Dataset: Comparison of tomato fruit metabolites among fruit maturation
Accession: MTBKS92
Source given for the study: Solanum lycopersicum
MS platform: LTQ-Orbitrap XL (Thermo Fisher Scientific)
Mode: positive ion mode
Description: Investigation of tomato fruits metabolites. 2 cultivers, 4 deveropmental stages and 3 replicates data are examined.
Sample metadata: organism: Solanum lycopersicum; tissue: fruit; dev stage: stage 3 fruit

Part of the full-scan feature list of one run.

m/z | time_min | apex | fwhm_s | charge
170.081 | 1.32 | 2.0e5 | 6 | -
307.083 | 1.32 | 1.9e5 | 6 | -
322.077 | 1.32 | 1.9e5 | 4 | -
206.066 | 1.32 | 1.8e5 | 6 | -
250.038 | 1.32 | 1.7e5 | 4 | -
152.057 | 1.32 | 1.4e5 | 6 | -
144.102 | 1.32 | 1.4e5 | 5 | -
120.066 | 1.32 | 1.2e5 | 6 | -
470.144 | 1.32 | 1.2e5 | 5 | -
154.086 | 1.32 | 1.1e5 | 4 | -
192.087 | 1.32 | 8.3e4 | 5 | -
786.142 | 1.32 | 5.5e4 | 8 | -
198.854 | 1.32 | 5.3e4 | 25 | -
116.071 | 1.32 | 5.2e4 | 9 | -
152.071 | 1.32 | 4.1e4 | 8 | -
308.021 | 1.34 | 3.4e5 | 12 | 2
402.088 | 1.34 | 2.7e5 | 11 | 1
404.035 | 1.34 | 1.6e5 | 8 | 2
151.152 | 1.34 | 6.8e4 | 7 | -
666.209 | 1.34 | 5.6e4 | 5 | -
245.113 | 1.34 | 4.0e4 | 5 | -
599.058 | 1.37 | 2.6e5 | 11 | 1
631.008 | 1.37 | 1.9e5 | 12 | 1
601.047 | 1.37 | 9.4e4 | 10 | -
224.095 | 1.37 | 7.7e4 | 5 | -
807.062 | 1.37 | 7.7e4 | 10 | 1
393.983 | 1.37 | 7.6e4 | 16 | -
173.140 | 1.37 | 6.8e4 | 5 | -
594.115 | 1.37 | 6.0e4 | 8 | -
344.091 | 1.37 | 5.7e4 | 5 | -
193.030 | 1.37 | 5.6e4 | 9 | -
442.976 | 1.37 | 5.2e4 | 9 | -
424.102 | 1.37 | 4.7e4 | 5 | -
621.053 | 1.37 | 4.3e4 | 11 | -
346.055 | 1.37 | 3.9e4 | 6 | -
145.050 | 1.39 | 3.1e5 | 36 | -
437.104 | 1.39 | 1.7e5 | 6 | -
388.181 | 1.39 | 1.1e5 | 6 | -
454.130 | 1.39 | 1.1e5 | 6 | -
683.050 | 1.39 | 7.1e4 | 6 | -
651.100 | 1.39 | 4.7e4 | 6 | -
429.025 | 1.39 | 3.6e4 | 11 | -
615.035 | 1.41 | 3.3e5 | 11 | 1
305.063 | 1.41 | 2.1e5 | 7 | -
314.144 | 1.41 | 1.4e5 | 11 | -
381.079 | 1.41 | 1.2e5 | 11 | -
212.008 | 1.41 | 1.1e5 | 11 | -
625.276 | 1.41 | 9.4e4 | 540 | -
513.054 | 1.41 | 7.8e4 | 6 | -
423.008 | 1.41 | 7.2e4 | 16 | -
653.089 | 1.41 | 5.6e4 | 6 | -
198.850 | 1.41 | 5.2e4 | 11 | -
476.161 | 1.41 | 3.9e4 | 7 | -
335.074 | 1.41 | 3.6e4 | 6 | -
135.065 | 1.41 | 3.5e4 | 11 | -
105.055 | 1.43 | 2.9e5 | 7 | -
267.107 | 1.43 | 2.6e5 | 7 | -
225.043 | 1.43 | 1.7e5 | 7 | -
402.161 | 1.43 | 9.9e4 | 7 | -
631.198 | 1.43 | 6.6e4 | 16 | 1
675.121 | 1.43 | 3.8e4 | 6 | -
302.039 | 1.43 | 3.6e4 | 10 | -
578.633 | 1.43 | 3.5e4 | 7 | -
324.129 | 1.46 | 2.7e5 | 14 | 1
158.045 | 1.46 | 1.8e5 | 8 | -
221.092 | 1.46 | 1.8e5 | 7 | -
398.202 | 1.46 | 1.3e5 | 7 | -
200.055 | 1.46 | 6.9e4 | 7 | -
247.165 | 1.46 | 3.8e4 | 11 | -
214.011 | 1.46 | 3.6e4 | 7 | -
241.155 | 1.48 | 1.7e5 | 24 | -
214.071 | 1.48 | 1.7e5 | 8 | -
232.082 | 1.48 | 1.6e5 | 7 | -
427.017 | 1.48 | 1.2e5 | 14 | -
322.107 | 1.48 | 1.2e5 | 13 | -
262.998 | 1.48 | 9.2e4 | 26 | -
603.072 | 1.48 | 6.1e4 | 10 | -
307.150 | 1.48 | 6.1e4 | 6 | -
363.176 | 1.48 | 4.6e4 | 6 | -
450.118 | 1.48 | 4.5e4 | 6 | -
472.112 | 1.48 | 4.3e4 | 7 | -
448.181 | 1.48 | 3.6e4 | 6 | -
294.155 | 1.48 | 3.5e4 | 8 | -
277.092 | 1.51 | 2.6e5 | 15 | 1
287.980 | 1.51 | 1.8e5 | 16 | -
408.186 | 1.51 | 1.6e5 | 10 | 1
362.086 | 1.51 | 1.5e5 | 7 | -
170.045 | 1.51 | 1.4e5 | 10 | -
319.150 | 1.51 | 1.1e5 | 8 | -
205.082 | 1.51 | 6.7e4 | 10 | -
397.056 | 1.51 | 6.2e4 | 20 | -
374.108 | 1.51 | 6.0e4 | 7 | -
307.186 | 1.51 | 5.5e4 | 7 | -
220.082 | 1.51 | 5.0e4 | 8 | -
236.999 | 1.51 | 4.4e4 | 15 | -
458.166 | 1.51 | 4.2e4 | 6 | -
300.192 | 1.51 | 3.9e4 | 6 | -
426.009 | 1.51 | 3.8e4 | 53 | -
176.092 | 1.53 | 2.7e5 | 8 | 1
136.076 | 1.53 | 1.4e5 | 7 | -
704.225 | 1.53 | 1.2e5 | 14 | 1
524.197 | 1.53 | 7.3e4 | 8 | -
226.011 | 1.53 | 5.1e4 | 10 | -
434.202 | 1.53 | 4.8e4 | 8 | -
176.128 | 1.53 | 4.2e4 | 7 | -
139.050 | 1.53 | 4.2e4 | 5 | -
206.102 | 1.55 | 2.2e5 | 10 | -
366.133 | 1.55 | 1.0e5 | 8 | -
342.139 | 1.55 | 8.7e4 | 11 | -
132.097 | 1.55 | 4.7e4 | 19 | -
332.074 | 1.55 | 3.8e4 | 10 | -
132.107 | 1.55 | 3.7e4 | 14 | -
411.044 | 1.55 | 3.5e4 | 13 | -
276.108 | 1.57 | 2.4e5 | 9 | -
474.218 | 1.57 | 1.4e5 | 13 | 1
166.072 | 1.57 | 6.2e4 | 8 | -
425.213 | 1.57 | 6.1e4 | 8 | -
456.207 | 1.57 | 3.5e4 | 6 | -
328.125 | 1.59 | 1.4e5 | 9 | -
431.202 | 1.59 | 7.5e4 | 9 | -
561.215 | 1.59 | 4.3e4 | 7 | -
818.293 | 1.59 | 3.9e4 | 9 | -
384.223 | 1.61 | 2.5e5 | 11 | 1
633.168 | 1.61 | 7.3e4 | 6 | -
137.065 | 1.61 | 6.5e4 | 9 | -
378.081 | 1.61 | 4.9e4 | 10 | -
514.050 | 1.61 | 4.9e4 | 9 | -
414.176 | 1.63 | 1.2e5 | 14 | -
390.212 | 1.65 | 2.5e5 | 10 | 1
268.097 | 1.65 | 1.7e5 | 7 | -
268.113 | 1.65 | 1.6e5 | 7 | -
268.118 | 1.65 | 7.9e4 | 9 | -
191.103 | 1.65 | 4.0e4 | 9 | -
187.155 | 1.70 | 6.5e4 | 8 | -
551.196 | 1.70 | 5.5e4 | 11 | -
140.034 | 1.70 | 4.7e4 | 10 | -
327.314 | 1.70 | 4.4e4 | 22 | -
198.855 | 1.70 | 4.1e4 | 13 | -
242.982 | 1.70 | 4.0e4 | 40 | -
327.155 | 1.70 | 4.0e4 | 9 | -
190.071 | 1.72 | 2.4e5 | 10 | -
233.113 | 1.72 | 9.0e4 | 10 | -
172.060 | 1.72 | 6.5e4 | 10 | -
154.050 | 1.72 | 6.5e4 | 8 | -
302.087 | 1.72 | 4.9e4 | 10 | -
256.049 | 1.72 | 3.8e4 | 12 | -
229.155 | 1.74 | 1.5e5 | 16 | 1
291.084 | 1.77 | 2.2e5 | 12 | 1
267.098 | 1.77 | 7.4e4 | 13 | -
499.075 | 1.77 | 5.1e4 | 13 | -
311.134 | 1.77 | 4.8e4 | 15 | -
505.249 | 1.77 | 4.0e4 | 9 | -
498.067 | 1.77 | 3.7e4 | 10 | -
469.113 | 1.77 | 3.6e4 | 12 | -
429.223 | 1.79 | 1.1e5 | 11 | -
298.186 | 1.79 | 9.1e4 | 9 | -
149.081 | 1.79 | 5.5e4 | 15 | -
275.110 | 1.79 | 5.1e4 | 10 | -
512.197 | 1.82 | 1.6e5 | 11 | 1
328.160 | 1.82 | 1.6e5 | 15 | 1
567.191 | 1.82 | 1.3e5 | 8 | 1
322.055 | 1.82 | 6.3e4 | 11 | -
460.194 | 1.82 | 4.9e4 | 10 | -
285.096 | 1.82 | 4.4e4 | 11 | -
892.373 | 1.82 | 3.5e4 | 10 | 1
322.107 | 1.85 | 1.8e5 | 13 | 1
336.122 | 1.85 | 9.3e4 | 12 | -
680.225 | 1.85 | 4.1e4 | 12 | -
284.134 | 1.88 | 7.4e4 | 12 | -
614.229 | 1.91 | 8.6e4 | 13 | 1
383.145 | 1.91 | 8.1e4 | 13 | -
415.181 | 1.91 | 6.7e4 | 28 | -
151.097 | 1.91 | 4.9e4 | 130 | -
234.097 | 1.91 | 4.5e4 | 13 | -
453.184 | 1.94 | 1.8e5 | 21 | 1
322.150 | 1.97 | 1.9e5 | 15 | 1
315.048 | 1.97 | 9.7e4 | 13 | -
282.155 | 1.97 | 4.9e4 | 15 | -
380.155 | 1.97 | 4.7e4 | 17 | -
206.102 | 2.00 | 1.1e5 | 15 | -
251.034 | 2.00 | 4.6e4 | 163 | -
299.074 | 2.00 | 4.2e4 | 11 | -
346.113 | 2.00 | 3.8e4 | 13 | -
219.134 | 2.00 | 3.6e4 | 19 | -
298.150 | 2.04 | 2.3e5 | 17 | 1
325.113 | 2.04 | 2.1e5 | 21 | 1
174.076 | 2.04 | 5.3e4 | 21 | -
198.097 | 2.07 | 2.4e5 | 47 | -
348.129 | 2.07 | 1.1e5 | 17 | 1
124.039 | 2.07 | 4.2e4 | 21 | -
195.088 | 2.10 | 2.8e5 | 78 | -
184.060 | 2.10 | 2.4e5 | 16 | 1
199.097 | 2.13 | 9.3e4 | 17 | -
223.118 | 2.13 | 6.1e4 | 26 | -
217.107 | 2.16 | 6.1e4 | 19 | -
140.034 | 2.16 | 4.1e4 | 19 | -
169.086 | 2.20 | 1.2e5 | 562 | -
225.079 | 2.20 | 5.8e4 | 22 | -
280.995 | 2.20 | 5.6e4 | 164 | -
198.097 | 2.23 | 2.6e5 | 34 | -
